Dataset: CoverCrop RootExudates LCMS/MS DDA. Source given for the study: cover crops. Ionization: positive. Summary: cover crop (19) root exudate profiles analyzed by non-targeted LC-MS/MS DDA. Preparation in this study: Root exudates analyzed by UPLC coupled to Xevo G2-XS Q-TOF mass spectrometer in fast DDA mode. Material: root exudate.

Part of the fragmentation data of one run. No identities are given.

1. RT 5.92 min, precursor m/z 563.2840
Product m/z | Height
125.094 | 355
196.180 | 403
198.156 | 467
210.151 | 620
211.151 | 395
251.106 | 540
324.760 | 395
346.165 | 371
357.157 | 435
359.785 | 500
376.229 | 403
386.281 | 371
464.333 | 999
472.252 | 564
488.284 | 387
491.849 | 500
499.371 | 419
513.787 | 435
520.700 | 371
536.099 | 677
545.388 | 371
546.266 | 379

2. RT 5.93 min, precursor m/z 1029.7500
Product m/z | Height
575.846 | 6
587.815 | 8
608.711 | 8
662.237 | 8
668.849 | 6
692.173 | 6
760.966 | 15
795.275 | 5
798.211 | 5
836.419 | 9
850.519 | 6
887.851 | 6
892.304 | 5
939.510 | 5
945.040 | 11
970.268 | 14
971.869 | 7
986.427 | 7
1017.801 | 6
1029.738 | 999

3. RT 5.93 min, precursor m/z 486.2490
Product m/z | Height
100.078 | 415
111.043 | 490
114.091 | 594
161.099 | 386
183.046 | 490
196.166 | 415
196.179 | 914
199.094 | 537
203.118 | 575
225.109 | 528
239.059 | 433
252.143 | 415
261.199 | 999
312.154 | 396
328.656 | 990
332.753 | 377
368.264 | 405
380.959 | 556
395.974 | 923
441.248 | 500
455.372 | 433
483.198 | 377

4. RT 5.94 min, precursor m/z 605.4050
Product m/z | Height
109.111 | 372
115.077 | 605
126.102 | 335
137.130 | 292
147.077 | 999
149.028 | 321
163.116 | 292
196.171 | 467
210.152 | 292
266.115 | 357
279.211 | 408
286.108 | 372
435.316 | 552
440.738 | 335
522.904 | 612
546.380 | 284
548.910 | 335
551.740 | 408
552.402 | 343
572.811 | 292
582.893 | 284
585.787 | 372

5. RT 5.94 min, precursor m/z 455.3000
Product m/z | Height
114.087 | 457
114.094 | 999
127.080 | 264
128.070 | 282
152.105 | 251
184.138 | 251
194.131 | 251
200.071 | 259
207.066 | 276
216.128 | 399
223.155 | 268
226.142 | 601
228.159 | 276
247.063 | 343
251.112 | 258
265.128 | 270
292.206 | 258
302.101 | 380
336.166 | 264
338.331 | 368
343.313 | 307
363.111 | 264

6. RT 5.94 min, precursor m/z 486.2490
Product m/z | Height
114.088 | 662
114.097 | 662
132.012 | 484
147.079 | 497
178.096 | 827
182.125 | 612
207.068 | 999
233.126 | 591
254.113 | 494
286.212 | 537
292.195 | 473
296.099 | 484
298.137 | 462
314.069 | 505
327.188 | 645
360.257 | 677
368.203 | 870
374.145 | 569
392.081 | 924
407.030 | 698
426.130 | 484
450.257 | 634

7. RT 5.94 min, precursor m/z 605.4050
Product m/z | Height
129.068 | 577
160.084 | 282
191.118 | 267
207.061 | 296
227.177 | 408
277.255 | 366
292.208 | 296
343.228 | 331
374.249 | 303
382.170 | 408
389.105 | 331
423.316 | 626
463.280 | 584
470.348 | 999
495.869 | 310
514.368 | 345
533.355 | 359
568.908 | 331
575.211 | 397
585.295 | 443
585.800 | 359
596.424 | 282

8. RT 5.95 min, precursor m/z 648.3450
Product m/z | Height
112.091 | 895
245.120 | 654
273.095 | 637
340.194 | 925
358.096 | 741
447.118 | 637
448.941 | 689
450.121 | 792
471.288 | 861
494.944 | 706
512.276 | 861
515.145 | 689
534.019 | 723
576.372 | 637
584.414 | 878
590.317 | 706
605.477 | 999
618.182 | 637
632.406 | 654
639.421 | 947

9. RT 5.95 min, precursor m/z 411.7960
Product m/z | Height
100.117 | 155
113.110 | 183
114.092 | 999
126.096 | 330
155.071 | 115
166.124 | 215
184.133 | 121
196.171 | 176
203.110 | 115
210.149 | 235
213.178 | 135
220.183 | 125
226.189 | 241
228.162 | 121
230.217 | 141
251.125 | 455
252.146 | 159
253.103 | 187
276.729 | 113
331.181 | 159
349.211 | 132
367.195 | 179

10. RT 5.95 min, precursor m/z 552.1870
Product m/z | Height
89.065 | 54
115.080 | 47
149.024 | 999
150.023 | 57
166.126 | 42
193.052 | 502
194.057 | 52
210.152 | 180
237.071 | 130
237.085 | 392
238.081 | 45
239.173 | 55
243.174 | 50
275.209 | 98
281.098 | 297
281.112 | 674
441.387 | 45
444.839 | 46
481.866 | 40
534.286 | 53
538.491 | 71
538.812 | 93

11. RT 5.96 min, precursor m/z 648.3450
Product m/z | Height
172.143 | 336
233.057 | 523
249.013 | 390
323.346 | 382
340.188 | 312
365.046 | 507
385.207 | 796
410.269 | 351
420.990 | 445
428.223 | 351
471.375 | 328
481.400 | 382
518.252 | 312
522.350 | 367
525.345 | 453
551.308 | 359
566.288 | 343
576.872 | 999
604.756 | 679
617.415 | 593
637.952 | 351
639.480 | 312

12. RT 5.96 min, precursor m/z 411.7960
Product m/z | Height
100.112 | 442
114.091 | 999
114.100 | 222
115.086 | 232
141.114 | 173
196.168 | 267
209.165 | 273
209.178 | 189
210.093 | 176
210.172 | 199
211.072 | 202
213.203 | 182
251.096 | 457
251.129 | 967
266.213 | 177
278.236 | 246
284.231 | 193
289.205 | 226
331.153 | 322
342.376 | 179
349.198 | 398
367.178 | 308

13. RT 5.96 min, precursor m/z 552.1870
Product m/z | Height
89.059 | 105
100.120 | 91
114.094 | 128
133.087 | 83
149.021 | 999
149.029 | 458
193.052 | 746
210.149 | 139
226.153 | 84
228.162 | 103
237.075 | 294
258.117 | 88
281.101 | 620
281.117 | 163
282.117 | 75
324.285 | 77
354.234 | 107
381.300 | 80
453.351 | 91
472.884 | 138
535.232 | 85
544.924 | 107

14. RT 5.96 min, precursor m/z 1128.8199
Product m/z | Height
334.147 | 13
367.214 | 12
385.211 | 10
456.553 | 16
537.159 | 9
546.280 | 12
548.249 | 9
739.359 | 9
771.061 | 14
833.352 | 9
874.399 | 18
912.164 | 9
913.859 | 10
914.227 | 9
941.249 | 25
1047.233 | 11
1067.901 | 13
1087.202 | 12
1097.256 | 20
1111.877 | 10
1121.046 | 10
1128.807 | 999

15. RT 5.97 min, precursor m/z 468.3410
Product m/z | Height
114.094 | 999
136.093 | 113
155.127 | 130
160.080 | 177
166.121 | 168
196.164 | 129
196.177 | 258
268.216 | 239
276.724 | 110
279.218 | 105
302.745 | 96
309.262 | 106
322.264 | 128
323.234 | 98
337.211 | 112
339.200 | 110
367.244 | 108
368.296 | 128
379.313 | 98
387.797 | 105
412.095 | 100
451.221 | 96

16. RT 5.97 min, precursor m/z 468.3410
Product m/z | Height
100.122 | 149
107.088 | 205
114.089 | 999
114.097 | 703
131.128 | 152
145.079 | 137
160.080 | 174
166.128 | 228
196.169 | 195
210.150 | 209
211.159 | 167
213.199 | 152
223.171 | 169
247.211 | 281
268.225 | 172
268.721 | 205
274.153 | 137
305.275 | 288
309.261 | 169
322.261 | 139
426.310 | 220
450.335 | 245

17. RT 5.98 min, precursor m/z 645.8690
Product m/z | Height
157.091 | 999
158.094 | 585
160.074 | 549
249.135 | 414
333.273 | 475
341.292 | 634
365.154 | 475
367.183 | 865
375.809 | 573
391.843 | 463
394.264 | 658
442.215 | 451
489.374 | 695
510.372 | 573
522.364 | 597
611.443 | 500
626.460 | 865
628.266 | 544
629.164 | 658
637.327 | 475
637.481 | 463
637.949 | 634

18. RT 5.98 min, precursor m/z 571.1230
Product m/z | Height
160.077 | 254
226.209 | 133
229.170 | 263
250.048 | 140
309.173 | 124
343.322 | 150
365.124 | 999
366.121 | 215
367.179 | 228
379.769 | 257
405.275 | 133
407.215 | 146
415.067 | 273
415.306 | 169
442.849 | 176
446.155 | 244
458.236 | 146
464.836 | 163
513.138 | 394
535.263 | 296
554.210 | 133
562.910 | 153

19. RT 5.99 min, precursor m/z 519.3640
Product m/z | Height
114.093 | 962
155.128 | 398
173.110 | 796
226.142 | 491
239.115 | 440
243.867 | 432
265.114 | 542
275.165 | 389
325.761 | 559
327.669 | 999
346.250 | 398
355.090 | 381
361.314 | 517
390.958 | 432
405.316 | 635
446.348 | 474
453.359 | 483
471.133 | 491
474.239 | 500
480.076 | 491
483.111 | 415
501.207 | 423

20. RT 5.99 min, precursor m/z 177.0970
Product m/z | Height
77.037 | 145
77.041 | 136
79.058 | 210
91.052 | 675
91.058 | 800
93.073 | 448
105.069 | 999
107.044 | 238
107.058 | 193
107.089 | 609
109.068 | 205
115.049 | 178
115.056 | 285
117.073 | 281
129.066 | 171
130.082 | 144
131.086 | 429
131.094 | 345
133.068 | 222
133.110 | 269
135.031 | 230
159.128 | 234

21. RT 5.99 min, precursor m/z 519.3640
Product m/z | Height
102.071 | 338
114.093 | 999
130.040 | 556
205.056 | 376
210.151 | 516
212.181 | 406
268.216 | 556
293.150 | 308
295.115 | 323
307.112 | 361
310.740 | 345
322.257 | 368
323.245 | 309
354.203 | 556
381.299 | 436
385.133 | 308
387.313 | 503
421.109 | 533
447.183 | 556
475.834 | 391
502.225 | 443
510.745 | 376

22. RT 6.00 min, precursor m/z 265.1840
Product m/z | Height
67.055 | 200
81.073 | 506
93.071 | 179
95.089 | 505
95.094 | 155
105.071 | 142
109.101 | 193
121.066 | 209
121.108 | 221
123.125 | 393
131.085 | 162
137.135 | 125
142.083 | 130
147.121 | 133
149.023 | 999
183.099 | 133
209.119 | 209
219.196 | 140
224.149 | 241
225.087 | 135
234.140 | 142
265.187 | 212

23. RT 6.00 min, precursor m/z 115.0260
Product m/z | Height
61.005 | 38
63.024 | 175
65.036 | 113
65.042 | 103
74.016 | 57
75.007 | 42
75.013 | 44
86.017 | 102
86.021 | 49
87.027 | 83
88.024 | 40
88.033 | 48
89.038 | 999
89.043 | 761
90.039 | 38
90.047 | 89
113.042 | 48

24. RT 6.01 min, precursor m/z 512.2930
Product m/z | Height
81.073 | 26
251.097 | 109
275.206 | 52
293.216 | 20
331.160 | 46
349.169 | 67
350.176 | 36
367.180 | 999
368.184 | 180
469.214 | 20

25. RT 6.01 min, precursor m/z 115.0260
Product m/z | Height
62.015 | 55
63.020 | 55
63.028 | 175
65.035 | 60
65.038 | 69
74.016 | 112
75.009 | 118
75.022 | 88
85.007 | 63
89.038 | 999
89.042 | 580
113.037 | 55

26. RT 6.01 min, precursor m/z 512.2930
Product m/z | Height
81.070 | 48
105.078 | 27
114.092 | 34
125.093 | 31
133.104 | 38
135.088 | 26
160.076 | 47
210.150 | 22
237.080 | 21
259.155 | 21
275.204 | 62
293.212 | 25
302.140 | 21
328.256 | 21
331.157 | 31
337.937 | 24
349.170 | 89
350.177 | 29
367.179 | 999
367.207 | 37
368.188 | 126
368.202 | 28

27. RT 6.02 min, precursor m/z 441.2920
Product m/z | Height
100.116 | 476
114.092 | 999
160.080 | 267
182.152 | 323
197.086 | 255
209.169 | 522
210.151 | 421
211.095 | 374
211.108 | 274
213.200 | 312
220.183 | 466
228.179 | 308
253.105 | 517
254.109 | 506
265.228 | 327
266.227 | 376
267.126 | 552
284.237 | 229
322.264 | 376
323.247 | 312
364.249 | 241
441.291 | 255

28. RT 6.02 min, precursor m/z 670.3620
Product m/z | Height
166.092 | 449
180.140 | 408
181.150 | 469
280.129 | 489
356.228 | 459
357.187 | 357
382.034 | 408
383.151 | 377
452.222 | 530
477.146 | 357
482.222 | 398
516.375 | 999
540.249 | 377
551.425 | 806
652.355 | 347
652.502 | 347
653.198 | 449
653.420 | 387
662.466 | 554
662.494 | 832
662.723 | 357
663.192 | 377

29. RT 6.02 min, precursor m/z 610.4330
Product m/z | Height
114.090 | 173
196.169 | 159
288.158 | 161
304.766 | 129
324.756 | 307
341.246 | 201
367.182 | 264
396.807 | 128
397.302 | 158
438.846 | 163
454.331 | 214
484.769 | 370
538.414 | 670
538.921 | 143
539.407 | 182
575.303 | 161
584.459 | 152
593.431 | 372
601.453 | 178
601.942 | 190
602.440 | 297
610.440 | 999

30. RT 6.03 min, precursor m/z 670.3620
Product m/z | Height
179.113 | 401
260.172 | 580
290.190 | 444
341.245 | 640
343.138 | 487
352.016 | 427
436.829 | 410
457.826 | 478
487.154 | 538
492.699 | 393
512.910 | 854
598.602 | 384
598.934 | 358
605.941 | 358
611.249 | 487
618.391 | 367
633.335 | 674
652.333 | 567
653.271 | 410
658.469 | 444
662.457 | 504
662.971 | 999

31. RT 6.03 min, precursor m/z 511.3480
Product m/z | Height
100.117 | 350
114.094 | 653
136.122 | 360
160.077 | 999
177.056 | 360
187.081 | 346
209.180 | 544
227.176 | 246
263.168 | 492
266.215 | 426
268.215 | 407
269.226 | 412
272.237 | 246
301.118 | 388
333.286 | 251
381.197 | 270
426.702 | 256
430.240 | 260
436.177 | 331
481.389 | 303
494.366 | 346
511.343 | 384

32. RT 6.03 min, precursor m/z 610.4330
Product m/z | Height
114.089 | 400
114.096 | 318
209.168 | 351
228.160 | 547
285.118 | 433
324.760 | 669
341.249 | 999
355.106 | 324
367.184 | 357
386.215 | 428
396.798 | 398
410.343 | 319
454.340 | 481
455.234 | 606
529.422 | 571
538.911 | 376
539.425 | 411
544.879 | 402
545.406 | 562
572.386 | 510
601.951 | 601
602.448 | 329

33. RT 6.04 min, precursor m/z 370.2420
Product m/z | Height
100.112 | 174
114.088 | 367
114.094 | 999
119.093 | 124
141.110 | 119
144.109 | 107
161.069 | 107
162.135 | 169
182.159 | 117
194.098 | 126
196.173 | 317
209.163 | 141
210.116 | 122
210.124 | 131
210.154 | 115
213.202 | 266
221.073 | 136
253.157 | 110
271.157 | 239
289.152 | 105
324.192 | 110
326.282 | 188

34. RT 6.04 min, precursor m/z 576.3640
Product m/z | Height
111.048 | 464
129.063 | 428
143.075 | 464
149.058 | 440
152.157 | 547
154.122 | 428
160.082 | 500
185.088 | 428
224.221 | 404
229.051 | 892
249.147 | 595
308.283 | 868
319.731 | 452
323.242 | 595
334.172 | 462
448.301 | 487
461.192 | 606
490.712 | 892
518.143 | 678
538.892 | 999
559.284 | 428
561.328 | 701

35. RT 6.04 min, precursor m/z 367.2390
Product m/z | Height
107.086 | 326
109.066 | 348
109.109 | 284
114.035 | 575
123.081 | 447
145.064 | 412
204.131 | 277
223.092 | 341
224.120 | 419
225.104 | 369
225.114 | 512
233.989 | 284
235.094 | 816
240.056 | 284
279.157 | 696
282.137 | 999
282.147 | 335
285.099 | 319
286.025 | 270
309.148 | 312
309.167 | 291
349.202 | 277

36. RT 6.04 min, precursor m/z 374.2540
Product m/z | Height
94.078 | 153
96.084 | 153
98.100 | 248
114.094 | 999
128.105 | 167
135.070 | 131
148.123 | 239
162.123 | 220
166.125 | 147
196.177 | 248
196.186 | 143
212.091 | 134
213.198 | 292
255.143 | 134
265.240 | 164
274.105 | 156
275.126 | 290
275.174 | 156
333.179 | 390
357.165 | 147
360.136 | 300
367.754 | 139

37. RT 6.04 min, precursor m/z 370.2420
Product m/z | Height
100.117 | 148
114.092 | 999
114.101 | 178
120.092 | 93
123.086 | 105
129.099 | 70
136.069 | 67
145.103 | 85
181.092 | 75
182.154 | 84
183.155 | 73
207.118 | 76
216.097 | 67
241.138 | 73
263.143 | 64
265.129 | 78
283.143 | 161
306.240 | 64
307.160 | 105
322.214 | 90
322.255 | 87
323.208 | 70

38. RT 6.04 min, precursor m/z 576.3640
Product m/z | Height
114.095 | 800
149.032 | 650
221.156 | 999
246.123 | 476
265.100 | 534
266.185 | 418
274.128 | 441
282.143 | 732
283.137 | 581
320.196 | 453
333.084 | 418
355.143 | 476
375.236 | 465
407.218 | 441
416.109 | 639
422.168 | 488
451.330 | 465
455.664 | 511
489.857 | 441
511.063 | 546
529.910 | 511
559.305 | 767

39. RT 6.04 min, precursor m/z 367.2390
Product m/z | Height
59.054 | 428
114.093 | 622
117.092 | 489
129.015 | 500
133.106 | 673
166.073 | 510
169.079 | 387
190.132 | 398
193.164 | 387
195.088 | 693
225.110 | 574
255.160 | 561
280.131 | 408
286.183 | 561
292.043 | 540
300.101 | 408
307.207 | 510
311.197 | 703
326.058 | 489
349.143 | 449
349.259 | 398
367.236 | 999

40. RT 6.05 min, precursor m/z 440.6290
Product m/z | Height
112.120 | 165
114.092 | 999
114.098 | 321
149.021 | 244
164.144 | 168
180.138 | 186
196.170 | 255
209.165 | 162
210.149 | 302
220.183 | 278
240.180 | 195
283.145 | 153
286.169 | 156
294.276 | 205
304.125 | 183
304.783 | 360
311.190 | 171
326.288 | 229
329.206 | 156
397.302 | 272
422.235 | 168
423.261 | 241

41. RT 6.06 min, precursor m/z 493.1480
Product m/z | Height
114.095 | 266
130.079 | 136
133.091 | 188
146.064 | 136
149.023 | 389
149.031 | 138
180.145 | 206
193.042 | 253
207.065 | 516
207.076 | 169
261.223 | 204
265.110 | 999
266.119 | 180
269.097 | 475
269.108 | 550
270.106 | 157
322.193 | 162
373.213 | 157
381.103 | 141
414.290 | 164
433.156 | 130
453.256 | 141

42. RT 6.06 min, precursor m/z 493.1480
Product m/z | Height
100.119 | 101
149.026 | 736
171.070 | 151
174.094 | 103
175.094 | 110
196.172 | 94
207.065 | 597
229.066 | 99
262.057 | 103
265.109 | 999
265.141 | 108
266.112 | 123
268.721 | 125
269.101 | 613
278.153 | 103
300.174 | 156
327.255 | 136
341.783 | 143
367.183 | 149
380.258 | 101
464.208 | 97
475.277 | 145

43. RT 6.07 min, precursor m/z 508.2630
Product m/z | Height
111.085 | 376
141.103 | 405
156.046 | 362
159.006 | 340
160.084 | 311
174.065 | 564
266.141 | 369
318.101 | 528
339.292 | 369
353.184 | 355
379.765 | 521
388.231 | 326
407.243 | 326
408.298 | 999
435.328 | 463
436.315 | 418
436.328 | 933
437.354 | 340
444.823 | 383
451.276 | 521
491.235 | 666
492.309 | 535

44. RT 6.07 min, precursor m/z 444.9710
Product m/z | Height
72.085 | 187
95.094 | 171
100.080 | 220
114.091 | 999
114.101 | 200
141.098 | 184
182.157 | 187
187.118 | 195
196.170 | 176
210.148 | 263
219.162 | 256
227.182 | 215
228.159 | 226
233.136 | 165
249.121 | 234
255.189 | 173
268.210 | 260
303.680 | 217
322.250 | 173
324.755 | 352
343.306 | 193
428.280 | 208

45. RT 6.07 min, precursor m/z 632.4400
Product m/z | Height
91.053 | 260
160.081 | 309
185.001 | 503
299.271 | 315
340.755 | 322
397.076 | 299
445.269 | 511
495.175 | 260
522.308 | 338
547.311 | 393
550.182 | 385
569.415 | 708
572.372 | 291
574.630 | 260
575.932 | 417
582.218 | 456
584.286 | 999
592.246 | 401
611.308 | 307
614.300 | 409
615.240 | 611
624.438 | 456

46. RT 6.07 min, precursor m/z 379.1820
Product m/z | Height
100.115 | 716
114.095 | 546
135.032 | 379
135.082 | 386
148.118 | 399
150.135 | 365
196.176 | 634
211.085 | 393
213.199 | 524
228.173 | 427
235.130 | 723
237.128 | 351
251.055 | 406
251.132 | 503
251.170 | 413
262.178 | 425
297.169 | 613
298.164 | 406
317.213 | 413
319.149 | 400
329.116 | 393
333.176 | 999

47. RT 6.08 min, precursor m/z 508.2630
Product m/z | Height
114.094 | 638
123.082 | 304
149.026 | 369
171.103 | 333
196.121 | 282
212.165 | 442
213.198 | 474
279.202 | 290
288.141 | 340
297.128 | 594
300.263 | 304
337.214 | 297
339.198 | 319
352.259 | 557
353.173 | 290
380.275 | 413
421.147 | 340
427.182 | 384
434.322 | 312
436.321 | 630
436.817 | 999
463.274 | 398

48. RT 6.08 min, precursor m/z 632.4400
Product m/z | Height
340.267 | 999
375.187 | 435
421.289 | 489
427.330 | 445
465.238 | 478
498.154 | 435
578.204 | 673
602.280 | 728
615.254 | 521
615.282 | 505
623.973 | 706

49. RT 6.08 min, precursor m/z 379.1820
Product m/z | Height
55.061 | 651
81.075 | 495
111.086 | 431
112.118 | 495
114.093 | 999
137.099 | 559
149.023 | 498
149.032 | 513
149.126 | 458
163.076 | 394
185.116 | 394
196.162 | 504
207.153 | 422
209.178 | 458
213.210 | 423
235.142 | 479
297.163 | 403
298.161 | 513
305.141 | 715
361.125 | 522
361.194 | 422
362.245 | 504

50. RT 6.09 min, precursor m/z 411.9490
Product m/z | Height
96.087 | 202
100.082 | 234
114.091 | 887
115.097 | 167
148.128 | 295
149.026 | 234
206.123 | 208
210.151 | 249
220.186 | 263
241.197 | 170
251.128 | 999
261.125 | 202
272.194 | 225
294.211 | 176
300.245 | 189
312.189 | 167
326.288 | 199
330.087 | 186
334.306 | 256
349.203 | 366
367.182 | 197
367.204 | 173

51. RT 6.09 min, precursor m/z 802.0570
Product m/z | Height
147.082 | 14
160.078 | 15
215.085 | 10
315.142 | 14
413.968 | 10
459.174 | 8
472.196 | 9
526.171 | 14
559.665 | 9
564.356 | 17
611.246 | 8
650.343 | 21
650.695 | 14
659.819 | 11
679.732 | 8
721.271 | 9
738.328 | 13
743.349 | 9
743.377 | 8
768.073 | 21
785.439 | 25
802.060 | 999

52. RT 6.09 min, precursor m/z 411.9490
Product m/z | Height
100.113 | 374
110.057 | 173
114.088 | 476
114.094 | 999
123.081 | 184
123.087 | 283
137.099 | 191
176.079 | 228
209.168 | 170
210.149 | 459
220.184 | 183
227.191 | 216
234.068 | 182
251.127 | 799
275.203 | 176
323.236 | 240
333.782 | 173
340.265 | 273
349.193 | 307
349.213 | 303
367.182 | 179
395.210 | 213

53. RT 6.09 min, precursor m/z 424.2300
Product m/z | Height
83.088 | 345
109.105 | 415
114.061 | 253
114.089 | 222
114.095 | 371
123.083 | 278
147.084 | 229
148.120 | 268
155.083 | 263
166.130 | 320
168.117 | 268
185.104 | 306
228.176 | 354
263.160 | 293
278.077 | 296
312.303 | 244
313.205 | 220
336.235 | 226
365.156 | 430
379.163 | 277
379.229 | 268
424.230 | 999

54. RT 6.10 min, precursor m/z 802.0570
Product m/z | Height
175.124 | 12
239.115 | 10
250.083 | 10
467.321 | 8
558.241 | 8
564.831 | 14
592.808 | 12
606.578 | 12
612.239 | 13
618.389 | 14
675.205 | 8
683.971 | 10
699.162 | 8
730.526 | 9
739.897 | 9
740.101 | 9
778.689 | 9
784.297 | 8
787.155 | 9
791.059 | 8
800.396 | 11
802.059 | 999

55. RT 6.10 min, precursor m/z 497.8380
Product m/z | Height
112.906 | 346
114.091 | 999
114.099 | 431
149.097 | 480
166.119 | 304
209.170 | 480
210.149 | 977
210.160 | 389
213.199 | 273
227.192 | 285
248.109 | 528
268.212 | 486
268.224 | 343
275.216 | 401
284.207 | 279
288.186 | 291
322.252 | 328
333.272 | 334
333.779 | 273
337.218 | 413
348.254 | 310
416.160 | 291

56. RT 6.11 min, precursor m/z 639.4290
Product m/z | Height
114.107 | 399
262.157 | 473
358.177 | 452
378.183 | 420
397.322 | 547
398.145 | 788
414.936 | 915
421.234 | 631
432.241 | 389
460.368 | 726
471.217 | 389
489.843 | 547
493.207 | 494
514.231 | 442
530.227 | 515
560.357 | 662
576.432 | 515
577.176 | 705
622.275 | 389
622.449 | 999
630.909 | 473
633.131 | 526

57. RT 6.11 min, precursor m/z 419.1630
Product m/z | Height
100.118 | 207
114.092 | 207
160.073 | 74
175.018 | 999
186.141 | 66
196.180 | 159
212.179 | 99
227.051 | 204
231.077 | 440
231.087 | 164
246.055 | 74
255.142 | 73
261.072 | 91
261.167 | 72
268.726 | 67
278.823 | 154
289.048 | 139
327.105 | 71
335.213 | 84
337.157 | 65
345.108 | 324
402.244 | 65

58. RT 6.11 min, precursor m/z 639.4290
Product m/z | Height
135.088 | 384
160.078 | 307
188.151 | 292
198.133 | 315
209.172 | 622
222.079 | 361
320.122 | 415
408.836 | 350
436.203 | 292
443.307 | 315
477.957 | 346
495.406 | 315
515.253 | 376
527.331 | 384
587.939 | 538
589.207 | 307
600.168 | 300
605.253 | 292
608.478 | 999
609.217 | 407
621.325 | 369
630.963 | 433

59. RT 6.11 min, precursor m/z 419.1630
Product m/z | Height
101.056 | 152
114.092 | 409
160.079 | 139
175.016 | 999
227.057 | 233
228.056 | 174
231.079 | 685
231.089 | 300
239.163 | 143
247.131 | 162
279.878 | 225
289.057 | 192
331.201 | 173
337.076 | 155
345.119 | 541
346.136 | 279
359.738 | 146
360.214 | 238
361.160 | 152
373.184 | 215
374.160 | 414
401.203 | 196

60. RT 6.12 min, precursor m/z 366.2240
Product m/z | Height
113.014 | 26
149.059 | 22
184.143 | 22
211.158 | 29
250.179 | 41
263.158 | 21
267.155 | 999
268.156 | 75
284.182 | 473
285.179 | 26
285.192 | 29
348.209 | 30

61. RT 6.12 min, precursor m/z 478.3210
Product m/z | Height
100.112 | 426
114.093 | 952
119.091 | 298
123.084 | 350
237.166 | 461
245.193 | 491
265.117 | 304
289.193 | 607
304.768 | 426
309.679 | 555
310.215 | 380
323.239 | 397
326.290 | 420
335.188 | 344
337.206 | 573
340.212 | 323
351.299 | 479
352.799 | 304
439.376 | 333
454.347 | 520
460.228 | 999
461.265 | 567

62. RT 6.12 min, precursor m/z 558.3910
Product m/z | Height
114.088 | 539
151.087 | 514
196.068 | 521
209.178 | 627
213.201 | 566
232.154 | 771
245.196 | 453
260.158 | 438
287.060 | 740
329.933 | 415
332.195 | 597
341.254 | 999
347.214 | 733
389.811 | 574
391.247 | 483
392.189 | 565
436.369 | 514
509.734 | 415
515.208 | 491
527.811 | 487
541.327 | 714
558.396 | 566

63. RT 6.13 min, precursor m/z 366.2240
Product m/z | Height
111.082 | 53
113.018 | 59
160.074 | 52
179.073 | 57
211.065 | 97
237.129 | 94
238.165 | 64
239.124 | 113
250.114 | 50
250.189 | 78
267.150 | 999
267.162 | 409
268.158 | 191
284.157 | 50
284.173 | 264
284.184 | 470
284.210 | 60
285.189 | 230
307.198 | 84
324.998 | 60
339.245 | 55
349.201 | 50
